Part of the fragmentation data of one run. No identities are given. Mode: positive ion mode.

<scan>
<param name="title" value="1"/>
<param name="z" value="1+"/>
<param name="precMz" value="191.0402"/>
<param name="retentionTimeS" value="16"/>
<mz>191.0403 173.0298 132.9872 84.0809 62.9822</mz>
<RelativeIntensity>100 23 2 1 6</RelativeIntensity>
</scan>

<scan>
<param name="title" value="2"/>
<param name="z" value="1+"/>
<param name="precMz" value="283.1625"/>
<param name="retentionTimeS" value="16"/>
<mz>283.1625 166.0840 140.0682</mz>
<RelativeIntensity>12 100 52</RelativeIntensity>
</scan>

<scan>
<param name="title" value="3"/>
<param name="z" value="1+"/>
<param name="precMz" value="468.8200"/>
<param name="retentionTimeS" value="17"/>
<mz>285.9020 254.8224 234.9818 233.0505 196.8647 191.0406 178.8996 177.0611 177.0246 176.0405 169.9858 164.0295 162.0500 144.9870 135.0027 134.0192 120.0032 114.8929 96.9218 82.9451 80.9480 62.9821</mz>
<RelativeIntensity>8 7 20 7 8 16 5 34 65 23 100 8 7 6 6 7 14 5 8 23 92 6</RelativeIntensity>
</scan>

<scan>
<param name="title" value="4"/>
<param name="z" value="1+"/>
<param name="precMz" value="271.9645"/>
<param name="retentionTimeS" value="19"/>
<mz>271.9644 234.9814 214.0061 212.9996 212.9749 140.0681 96.9218 82.9450 80.9480 62.9821</mz>
<RelativeIntensity>5 25 72 13 9 8 8 37 100 6</RelativeIntensity>
</scan>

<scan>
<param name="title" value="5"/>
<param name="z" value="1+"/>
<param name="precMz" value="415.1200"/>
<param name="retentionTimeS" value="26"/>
<mz>280.0501 257.0351 239.0240 237.0085</mz>
<RelativeIntensity>21 4 100 13</RelativeIntensity>
</scan>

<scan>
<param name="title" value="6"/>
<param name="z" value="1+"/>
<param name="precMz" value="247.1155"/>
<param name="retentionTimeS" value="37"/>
<mz>247.1151 224.9278 223.9308 215.0892 160.0759 72.0810</mz>
<RelativeIntensity>85 9 4 100 19 5</RelativeIntensity>
</scan>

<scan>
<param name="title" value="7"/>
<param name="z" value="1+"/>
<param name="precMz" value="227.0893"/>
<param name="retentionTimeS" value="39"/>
<mz>227.0890 210.0428 208.9430 205.0376 203.9391 203.0004 187.0280 186.9205 163.9410 163.0027 145.9169 104.9638 96.0811 90.9478 88.9684 84.9596 83.0548 72.9374 70.9582 56.9652</mz>
<RelativeIntensity>100 4 4 11 11 6 35 5 4 4 6 4 4 4 3 3 3 3 4 3</RelativeIntensity>
</scan>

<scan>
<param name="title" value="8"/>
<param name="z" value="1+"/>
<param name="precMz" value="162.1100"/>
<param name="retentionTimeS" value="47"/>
<mz>162.1127 143.9969 143.9193 139.9821 138.9858 125.9862 121.9579 116.9657 102.9703 102.8927 84.9598 80.9452 80.9316 56.9653</mz>
<RelativeIntensity>11 8 18 78 8 13 27 19 15 6 100 19 4 7</RelativeIntensity>
</scan>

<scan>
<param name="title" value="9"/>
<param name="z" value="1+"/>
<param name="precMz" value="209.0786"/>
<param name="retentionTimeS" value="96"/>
<mz>209.0787 186.9657 186.9189 185.9222 167.0128 162.0551 149.0595 143.9968 125.9863 123.9736 102.9700 84.9598</mz>
<RelativeIntensity>11 6 11 6 8 12 9 23 24 7 11 100</RelativeIntensity>
</scan>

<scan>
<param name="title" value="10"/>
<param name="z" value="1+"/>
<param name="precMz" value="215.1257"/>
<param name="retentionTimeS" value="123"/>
<mz>215.1256 192.9232 174.9535 173.9584 172.9561 158.0271 151.9375 150.9656 150.9422 149.9405 141.0005 134.9035 133.9268 132.9309 131.9299 92.9004 90.9035 84.9599 74.0062 53.0391</mz>
<RelativeIntensity>100 1 14 1 2 2 29 2 5 6 8 1 24 4 6 2 1 2 1 1</RelativeIntensity>
</scan>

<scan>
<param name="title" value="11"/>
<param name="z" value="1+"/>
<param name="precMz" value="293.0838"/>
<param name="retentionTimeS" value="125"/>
<mz>293.0838 252.9730 251.9729 228.9133 208.9839 206.8961 167.9748 125.8417 84.9597 70.1002</mz>
<RelativeIntensity>100 25 10 11 9 6 5 5 30 4</RelativeIntensity>
</scan>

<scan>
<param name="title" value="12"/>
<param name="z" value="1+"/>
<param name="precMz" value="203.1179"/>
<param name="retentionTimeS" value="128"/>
<mz>203.1181 188.0946 179.9548 162.9975 162.9844 139.9820 138.9861 121.9579 84.9602 80.9452 79.9195 78.8838</mz>
<RelativeIntensity>100 3 2 2 2 31 3 15 2 1 1 1</RelativeIntensity>
</scan>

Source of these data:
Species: Mus musculus
Mass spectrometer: Q Exactive
Sample: treatment: sleep deprivation; extract: methanol-water (4:1); material: serum; method: C18 reverse phase, positive mode, Q Exactive; strain: C57BL/6N
Study: ONR Primary - plasma
Keywords: sleep, GNPS, plasma, metabolomics
